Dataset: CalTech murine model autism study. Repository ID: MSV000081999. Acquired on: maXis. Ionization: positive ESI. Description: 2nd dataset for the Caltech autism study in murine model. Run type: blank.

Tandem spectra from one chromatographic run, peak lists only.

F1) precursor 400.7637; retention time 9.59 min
79.0525 ... 168, 109.1006 ... 158, 110.1014 ... 173, 118.9201 ... 163, 161.1378 ... 199,
184.0708 ... 999, 205.0291 ... 153, 216.0582 ... 194, 237.1167 ... 153, 264.2703 ... 372,
270.1536 ... 178, 311.9720 ... 168, 313.2511 ... 194, 319.1872 ... 209, 362.2316 ... 245,
362.2548 ... 250, 369.3945 ... 163, 370.2363 ... 336, 371.2495 ... 443, 371.7560 ... 219,
372.2465 ... 321, 378.2560 ... 194, 379.2531 ... 933, 380.2434 ... 316, 380.2696 ... 336,
380.7503 ... 438, 381.3074 ... 168, 383.0451 ... 194, 388.7613 ... 245, 389.2596 ... 647,
389.7499 ... 331, 390.1069 ... 163, 390.2516 ... 800, 391.2597 ... 229, 395.2276 ... 199,
399.2613 ... 285

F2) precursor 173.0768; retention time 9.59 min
90.9452 ... 125, 107.0491 ... 96, 125.9599 ... 180, 131.9302 ... 70, 132.9284 ... 67,
133.9274 ... 93, 149.9352 ... 35, 154.9584 ... 58, 173.0762 ... 999

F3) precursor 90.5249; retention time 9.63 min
77.9938 ... 166, 78.0750 ... 72, 78.9993 ... 102, 87.0033 ... 999, 88.0033 ... 647,
88.0238 ... 151

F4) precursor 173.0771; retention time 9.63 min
130.0609 ... 50, 131.9250 ... 50, 132.9574 ... 58, 136.9668 ... 58, 145.9585 ... 55,
149.9173 ... 58, 150.9701 ... 89, 155.9754 ... 119, 173.0771 ... 999

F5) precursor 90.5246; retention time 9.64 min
77.9984 ... 377, 78.9977 ... 100, 79.0165 ... 245, 87.0015 ... 725, 88.0034 ... 999

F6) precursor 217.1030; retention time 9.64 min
98.9848 ... 53, 133.9293 ... 84, 133.9590 ... 51, 134.9279 ... 124, 135.9273 ... 56,
142.9645 ... 70, 149.0704 ... 70, 151.9348 ... 172, 152.1460 ... 51, 156.9723 ... 59,
158.1099 ... 53, 174.9042 ... 84, 174.9563 ... 129, 175.9832 ... 56, 176.9668 ... 73,
215.0894 ... 45, 217.1048 ... 999

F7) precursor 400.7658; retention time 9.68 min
83.0832 ... 115, 85.0829 ... 122, 86.0930 ... 333, 178.9176 ... 222, 184.0706 ... 678,
184.1233 ... 119, 185.0099 ... 122, 190.0035 ... 126, 194.9883 ... 145, 256.0035 ... 257,
256.2654 ... 138, 268.1371 ... 145, 293.1528 ... 153, 311.1830 ... 176, 339.2077 ... 211,
342.3189 ... 161, 355.8526 ... 157, 370.2415 ... 245, 371.1194 ... 134, 371.2466 ... 517,
371.7421 ... 325, 372.0053 ... 115, 372.7694 ... 218, 378.7443 ... 371, 379.2505 ... 544,
379.7434 ... 253, 380.2690 ... 413, 380.7541 ... 184, 381.2446 ... 222, 381.7433 ... 138,
388.2457 ... 291, 389.2595 ... 999, 389.7590 ... 310, 390.2483 ... 379, 390.7618 ... 226,
399.1711 ... 126

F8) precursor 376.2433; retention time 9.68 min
107.9666 ... 105, 133.0964 ... 113, 140.9003 ... 84, 157.8932 ... 71, 163.1497 ... 80,
195.1266 ... 134, 213.9709 ... 88, 235.8597 ... 80, 240.9678 ... 118, 242.0011 ... 134,
264.1256 ... 84, 264.9108 ... 84, 267.1119 ... 59, 277.1400 ... 214, 283.9622 ... 80,
314.7947 ... 80, 327.2250 ... 134, 330.1031 ... 76, 337.1790 ... 67, 356.8127 ... 76,
358.0765 ... 105, 374.3246 ... 176, 376.2478 ... 999

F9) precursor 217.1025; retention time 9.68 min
101.0591 ... 54, 110.9101 ... 51, 115.9575 ... 51, 131.9348 ... 63, 133.9282 ... 313,
134.8844 ... 48, 148.0514 ... 78, 151.9377 ... 119, 152.8970 ... 57, 153.9320 ... 63,
161.9650 ... 66, 174.9565 ... 119, 175.9602 ... 60, 176.9525 ... 137, 192.9118 ... 51,
192.9657 ... 113, 195.1203 ... 72, 217.1022 ... 999

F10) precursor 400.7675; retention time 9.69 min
140.9837 ... 200, 157.0132 ... 206, 184.0724 ... 999, 206.0524 ... 193, 210.9691 ... 206,
212.0588 ... 193, 234.0384 ... 200, 235.0732 ... 264, 237.9865 ... 258, 250.0733 ... 277,
255.9990 ... 387, 258.0053 ... 219, 264.2593 ... 245, 265.9195 ... 225, 294.1595 ... 213,
295.1957 ... 193, 299.2770 ... 412, 318.9981 ... 200, 319.1897 ... 193, 326.9564 ... 206,
352.8431 ... 232, 367.1842 ... 264, 370.2504 ... 225, 371.2637 ... 780, 372.2484 ... 554,
378.7489 ... 277, 379.2499 ... 425, 380.2502 ... 741, 380.7805 ... 232, 381.2507 ... 206,
387.7622 ... 316, 389.2106 ... 213, 389.2599 ... 851, 390.2529 ... 316, 398.2613 ... 361,
399.2626 ... 470

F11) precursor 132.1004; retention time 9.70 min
86.0937 ... 779, 88.0051 ... 115, 97.0079 ... 137, 98.0074 ... 88, 100.0060 ... 69,
100.0197 ... 66, 115.9974 ... 66, 116.9611 ... 58, 120.9982 ... 77, 121.9639 ... 211,
132.0990 ... 999

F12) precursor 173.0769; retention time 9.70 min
110.9103 ... 114, 113.9434 ... 78, 115.9676 ... 36, 116.0053 ... 61, 131.8940 ... 61,
131.9274 ... 53, 131.9521 ... 72, 132.9254 ... 56, 132.9559 ... 145, 133.9274 ... 97,
137.9629 ... 64, 147.0085 ... 45, 150.9692 ... 58, 153.9571 ... 125, 154.9641 ... 61,
155.9703 ... 75, 166.9792 ... 64, 173.0765 ... 999

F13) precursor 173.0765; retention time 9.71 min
85.0243 ... 55, 114.0889 ... 35, 130.0625 ... 105, 130.9606 ... 45, 131.9293 ... 86,
132.9286 ... 39, 133.9287 ... 47, 137.9476 ... 37, 150.9424 ... 37, 152.9480 ... 68,
153.9582 ... 41, 155.9790 ... 37, 167.9648 ... 45, 173.0779 ... 999

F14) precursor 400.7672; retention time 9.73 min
129.0197 ... 306, 149.0623 ... 189, 163.9895 ... 151, 166.0674 ... 174, 184.0720 ... 999,
185.0797 ... 122, 253.1481 ... 146, 256.0061 ... 250, 256.1288 ... 165, 258.0021 ... 137,
289.1519 ... 170, 294.1642 ... 198, 301.1047 ... 122, 319.1930 ... 127, 337.2017 ... 207,
355.0912 ... 137, 356.7194 ... 165, 367.1999 ... 170, 370.7521 ... 184, 371.1645 ... 160,
371.2105 ... 155, 371.2436 ... 542, 371.7451 ... 330, 377.8747 ... 127, 379.2527 ... 556,
379.7493 ... 500, 380.2554 ... 278, 380.7292 ... 174, 380.7728 ... 217, 387.7559 ... 151,
388.1201 ... 127, 389.2600 ... 565, 389.7744 ... 288, 390.2574 ... 533, 391.2522 ... 179,
398.7634 ... 170

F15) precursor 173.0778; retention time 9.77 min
125.9608 ... 81, 130.0592 ... 73, 134.0417 ... 42, 149.9769 ... 69, 150.8967 ... 85,
150.9693 ... 81, 155.9715 ... 111, 173.0762 ... 999

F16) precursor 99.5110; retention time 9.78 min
82.9735 ... 415, 87.0006 ... 276, 88.0045 ... 999, 91.0050 ... 330, 97.0089 ... 659,
98.0074 ... 234

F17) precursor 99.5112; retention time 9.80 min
78.9974 ... 186, 79.9980 ... 200, 87.0032 ... 999, 88.0010 ... 503, 96.0086 ... 200,
97.0093 ... 840, 97.9994 ... 172

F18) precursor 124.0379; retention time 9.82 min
78.0325 ... 30, 96.0439 ... 39, 100.0419 ... 15, 113.9633 ... 19, 115.9607 ... 12,
116.9693 ... 26, 124.0381 ... 999

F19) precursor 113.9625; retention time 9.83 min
93.9839 ... 441, 97.0101 ... 558, 99.9589 ... 294, 100.0066 ... 470, 102.9554 ... 999,
108.0039 ... 206, 113.9631 ... 617

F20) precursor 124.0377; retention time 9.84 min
80.0499 ... 11, 92.9458 ... 12, 103.9499 ... 8, 113.9608 ... 31, 115.9340 ... 12,
115.9643 ... 7, 124.0375 ... 999

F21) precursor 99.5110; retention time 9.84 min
87.0024 ... 430, 88.0003 ... 999, 97.0084 ... 361, 98.0056 ... 423

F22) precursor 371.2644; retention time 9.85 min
80.9466 ... 144, 93.0668 ... 173, 147.1146 ... 101, 159.9656 ... 202, 162.9456 ... 447,
172.9516 ... 120, 181.0493 ... 120, 183.0526 ... 149, 184.0757 ... 230, 191.0895 ... 96,
225.9231 ... 96, 238.0627 ... 168, 238.1397 ... 125, 239.1403 ... 187, 264.2687 ... 139,
265.2383 ... 96, 265.2716 ... 331, 268.1644 ... 130, 268.3002 ... 154, 286.1783 ... 144,
287.7864 ... 130, 303.1900 ... 115, 307.8274 ... 96, 309.8726 ... 101, 323.9270 ... 144,
324.8263 ... 96, 329.0146 ... 173, 330.3324 ... 125, 338.2452 ... 115, 349.0013 ... 183,
350.7791 ... 230, 356.2618 ... 106, 362.2586 ... 106, 368.8583 ... 139, 369.2822 ... 120,
371.2652 ... 999

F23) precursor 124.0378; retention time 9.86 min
81.0522 ... 8, 100.0322 ... 20, 102.9555 ... 8, 112.9654 ... 9, 113.9627 ... 25,
116.9695 ... 25, 124.0378 ... 999

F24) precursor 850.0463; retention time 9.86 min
130.0570 ... 71, 184.0724 ... 108, 238.0396 ... 54, 276.2058 ... 52, 277.0680 ... 54,
292.1046 ... 54, 360.7542 ... 66, 371.7667 ... 79, 504.3639 ... 66, 521.8936 ... 62,
523.0510 ... 77, 575.4980 ... 91, 589.5172 ... 64, 651.5480 ... 64, 652.8899 ... 58,
652.9601 ... 56, 655.9898 ... 100, 666.5084 ... 58, 666.6191 ... 104, 706.5208 ... 54,
781.5669 ... 56, 782.0463 ... 62, 784.5071 ... 58, 785.0606 ... 54, 808.0038 ... 999,
808.2557 ... 64, 808.9972 ... 183, 811.4669 ... 64, 811.8906 ... 60, 823.8494 ... 64,
835.9645 ... 54, 837.5302 ... 56, 846.4207 ... 54, 846.4763 ... 85, 848.4510 ... 62,
850.0432 ... 272

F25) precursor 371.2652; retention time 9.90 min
89.0593 ... 169, 131.9073 ... 160, 162.9467 ... 216, 180.9555 ... 151, 198.9710 ... 112,
205.0185 ... 95, 216.9751 ... 117, 240.0245 ... 147, 241.9506 ... 82, 243.9447 ... 74,
260.9524 ... 156, 264.2654 ... 74, 294.8468 ... 134, 295.0175 ... 91, 301.9292 ... 82,
302.2242 ... 112, 311.1432 ... 87, 313.2818 ... 104, 313.2985 ... 121, 322.9501 ... 108,
329.1908 ... 138, 330.8482 ... 65, 338.9955 ... 99, 341.1385 ... 95, 362.1966 ... 112,
362.2537 ... 199, 364.6903 ... 143, 369.2310 ... 112, 371.2646 ... 999

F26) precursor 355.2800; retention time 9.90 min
132.9568 ... 58, 133.1024 ... 64, 179.0188 ... 71, 183.0979 ... 77, 203.1048 ... 71,
214.8647 ... 64, 225.8788 ... 45, 235.8410 ... 113, 235.8812 ... 87, 240.1245 ... 103,
248.9907 ... 52, 249.9743 ... 81, 251.9279 ... 81, 258.1212 ... 106, 266.2783 ... 74,
277.1793 ... 52, 278.8843 ... 68, 312.8600 ... 45, 330.8900 ... 64, 331.3054 ... 197,
334.8144 ... 58, 338.0118 ... 77, 340.2397 ... 97, 353.3002 ... 122, 355.2747 ... 999

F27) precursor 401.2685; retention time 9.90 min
154.0184 ... 85, 173.9507 ... 82, 181.0493 ... 82, 183.0203 ... 82, 184.0146 ... 96,
184.0705 ... 827, 192.0067 ... 82, 195.0602 ... 93, 214.9337 ... 99, 219.0755 ... 118,
226.0498 ... 82, 229.0279 ... 88, 262.0121 ... 126, 264.2676 ... 150, 266.1393 ... 131,
270.9772 ... 115, 277.0595 ... 79, 293.1508 ... 115, 295.1508 ... 99, 339.2191 ... 104,
369.7482 ... 79, 370.2427 ... 142, 371.2497 ... 170, 371.7514 ... 329, 372.2435 ... 238,
379.2507 ... 241, 380.2459 ... 301, 380.7509 ... 118, 380.9495 ... 96, 389.2563 ... 326,
389.7570 ... 241, 390.2560 ... 367, 390.7628 ... 118, 399.2751 ... 463, 399.3089 ... 999,
399.7675 ... 96

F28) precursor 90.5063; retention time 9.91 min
77.9990 ... 153, 78.9989 ... 109, 83.9958 ... 88, 84.9964 ... 99, 87.0025 ... 999,
87.1154 ... 54, 88.0003 ... 738

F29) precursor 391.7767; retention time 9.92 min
83.0475 ... 64, 132.9912 ... 62, 136.9279 ... 70, 162.9442 ... 166, 174.0767 ... 64,
184.0723 ... 102, 185.0791 ... 91, 187.1984 ... 88, 198.9701 ... 107, 216.9872 ... 51,
225.0436 ... 43, 239.0756 ... 62, 254.8548 ... 59, 256.2711 ... 78, 264.2674 ... 233,
264.9903 ... 35, 272.1702 ... 37, 287.8297 ... 46, 301.0537 ... 51, 303.1150 ... 51,
307.9474 ... 64, 311.1840 ... 83, 325.2577 ... 62, 351.7143 ... 56, 351.8248 ... 46,
359.2737 ... 83, 362.2628 ... 305, 371.2671 ... 999, 371.3384 ... 67, 371.7639 ... 429,
372.2518 ... 86, 372.2786 ... 78, 373.7406 ... 48, 380.2576 ... 129, 380.7825 ... 134,
384.2591 ... 59

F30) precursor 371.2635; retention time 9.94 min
81.0676 ... 83, 107.9624 ... 79, 118.9197 ... 88, 135.1174 ... 57, 151.0056 ... 96,
153.0880 ... 75, 162.8991 ... 110, 162.9428 ... 75, 163.9491 ... 123, 167.9385 ... 83,
180.9530 ... 162, 198.9658 ... 75, 206.8174 ... 136, 214.8598 ... 88, 221.1550 ... 123,
221.9037 ... 101, 242.0599 ... 101, 253.1860 ... 70, 254.1353 ... 75, 264.2597 ... 123,
268.2696 ... 145, 275.9823 ... 101, 299.1830 ... 96, 302.8520 ... 105, 308.9426 ... 114,
312.2165 ... 75, 317.0939 ... 158, 328.1513 ... 123, 331.2119 ... 70, 337.1992 ... 53,
341.8164 ... 101, 346.1400 ... 57, 349.0283 ... 149, 355.3182 ... 92, 369.2327 ... 101,
371.2657 ... 999

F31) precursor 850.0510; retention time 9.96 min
122.0275 ... 61, 138.0570 ... 55, 145.0988 ... 64, 183.2040 ... 70, 184.0782 ... 197,
204.0896 ... 98, 213.9373 ... 53, 286.9469 ... 61, 305.2358 ... 62, 311.2574 ... 81,
328.9631 ... 57, 350.7223 ... 61, 395.2542 ... 83, 397.4346 ... 61, 437.3513 ... 59,
443.3457 ... 57, 444.2231 ... 72, 460.9981 ... 62, 476.6839 ... 64, 510.2598 ... 66,
520.1389 ... 72, 543.9568 ... 89, 563.9636 ... 61, 564.0591 ... 59, 568.9742 ... 64,
575.5122 ... 129, 576.5051 ... 78, 655.9685 ... 140, 675.9827 ... 74, 707.8126 ... 61,
725.5518 ... 106, 761.4633 ... 55, 774.8852 ... 59, 807.9977 ... 999, 808.9684 ... 53,
850.0522 ... 301

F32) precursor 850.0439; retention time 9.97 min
184.0702 ... 128, 190.9433 ... 67, 203.1270 ... 59, 245.9349 ... 67, 255.9982 ... 51,
281.9802 ... 49, 305.9803 ... 87, 319.9343 ... 134, 365.0693 ... 55, 385.2684 ... 81,
439.7329 ... 73, 461.9855 ... 53, 479.7804 ... 55, 480.7933 ... 63, 488.3676 ... 53,
522.7200 ... 63, 542.5049 ... 55, 543.4733 ... 79, 543.9559 ... 92, 565.2094 ... 57,
649.5150 ... 53, 655.9741 ... 51, 675.9774 ... 116, 686.1440 ... 53, 718.5279 ... 63,
761.5854 ... 53, 764.4664 ... 49, 789.1495 ... 51, 807.9191 ... 73, 807.9984 ... 999,
808.9086 ... 55, 808.9897 ... 203, 837.3727 ... 53, 846.5364 ... 85, 847.5540 ... 106,
850.0494 ... 570

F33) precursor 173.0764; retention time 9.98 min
100.1049 ... 57, 125.9608 ... 105, 126.9647 ... 288, 127.9450 ... 48, 131.9269 ... 214,
132.9531 ... 131, 133.9277 ... 87, 135.1018 ... 109, 137.9662 ... 140, 141.0470 ... 131,
143.1208 ... 52, 148.9963 ... 100, 149.9546 ... 222, 150.9657 ... 83, 154.9697 ... 218,
155.9701 ... 188, 173.0778 ... 999

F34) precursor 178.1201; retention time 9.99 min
115.9987 ... 52, 119.0525 ... 72, 128.9369 ... 47, 135.9213 ... 129, 153.0004 ... 41,
153.9337 ... 142, 178.1200 ... 999

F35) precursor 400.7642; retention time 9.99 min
86.0935 ... 90, 133.0822 ... 90, 150.9781 ... 109, 167.0063 ... 100, 181.0839 ... 96,
184.0711 ... 999, 194.0483 ... 93, 200.9541 ... 100, 211.0607 ... 145, 213.9194 ... 138,
256.0001 ... 119, 293.1601 ... 135, 295.1485 ... 93, 313.2141 ... 116, 339.2209 ... 103,
357.2329 ... 154, 367.1937 ... 106, 368.1964 ... 109, 371.2413 ... 164, 371.7695 ... 119,
378.1176 ... 125, 378.7534 ... 177, 379.2549 ... 250, 379.7524 ... 103, 380.2365 ... 183,
380.2693 ... 148, 380.7708 ... 180, 381.2358 ... 116, 386.6661 ... 93, 388.2544 ... 180,
389.2546 ... 671, 389.7284 ... 103, 389.7607 ... 167, 390.2403 ... 109, 390.4725 ... 132,
398.2626 ... 164

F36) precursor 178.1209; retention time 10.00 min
96.8960 ... 59, 101.0735 ... 125, 119.0473 ... 201, 135.9248 ... 225, 139.0915 ... 51,
153.9376 ... 120, 158.9575 ... 59, 171.9496 ... 66, 172.9471 ... 66, 178.1200 ... 999

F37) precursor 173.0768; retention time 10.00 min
87.0401 ... 86, 130.0535 ... 123, 131.0800 ... 118, 131.9266 ... 150, 132.9575 ... 50,
149.9418 ... 100, 149.9625 ... 95, 153.9589 ... 77, 154.9644 ... 91, 173.0762 ... 999

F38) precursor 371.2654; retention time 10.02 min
79.0530 ... 81, 80.9462 ... 110, 81.0662 ... 84, 99.0782 ... 118, 113.0580 ... 84,
118.9187 ... 147, 121.0959 ... 95, 142.9790 ... 73, 149.0642 ... 81, 162.9451 ... 503,
184.0653 ... 84, 198.9738 ... 70, 222.0148 ... 66, 227.9069 ... 95, 231.1225 ... 77,
236.1402 ... 81, 240.0297 ... 103, 242.1195 ... 121, 264.2651 ... 173, 268.2628 ... 84,
286.9987 ... 136, 309.8773 ... 66, 311.2943 ... 77, 316.9812 ... 66, 328.9489 ... 118,
340.0027 ... 70, 350.8719 ... 84, 355.3239 ... 110, 362.2581 ... 103, 362.7641 ... 195,
366.8950 ... 70, 369.2785 ... 253, 369.3302 ... 110, 371.2636 ... 999

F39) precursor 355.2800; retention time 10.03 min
80.9473 ... 85, 83.0831 ... 93, 95.0828 ... 70, 113.0746 ... 91, 124.9991 ... 85,
126.9628 ... 53, 153.9269 ... 73, 162.9063 ... 53, 166.9559 ... 58, 180.8710 ... 58,
184.0745 ... 272, 185.0756 ... 202, 186.0719 ... 73, 196.8605 ... 93, 200.9394 ... 50,
209.9442 ... 123, 217.7663 ... 53, 238.8868 ... 55, 239.2308 ... 50, 254.8690 ... 58,
258.9260 ... 88, 264.2753 ... 108, 265.2695 ... 149, 280.8590 ... 99, 281.2528 ... 70,
286.0708 ... 70, 310.8386 ... 53, 313.2496 ... 70, 313.2936 ... 155, 315.1192 ... 88,
317.0281 ... 50, 328.9939 ... 76, 332.2397 ... 79, 332.3044 ... 58, 336.8511 ... 88,
355.2793 ... 999

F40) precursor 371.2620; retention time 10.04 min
118.9204 ... 98, 139.1015 ... 136, 162.9434 ... 238, 216.9796 ... 94, 221.9789 ... 136,
258.0150 ... 98, 264.2744 ... 200, 268.2624 ... 106, 270.8680 ... 94, 279.0757 ... 85,
283.8715 ... 85, 285.9005 ... 81, 286.8485 ... 119, 297.1255 ... 68, 302.1746 ... 136,
346.0332 ... 106, 349.7465 ... 72, 356.7563 ... 132, 362.2602 ... 472, 369.1818 ... 111,
369.2654 ... 119, 369.3510 ... 94, 369.3867 ... 106, 371.2646 ... 999
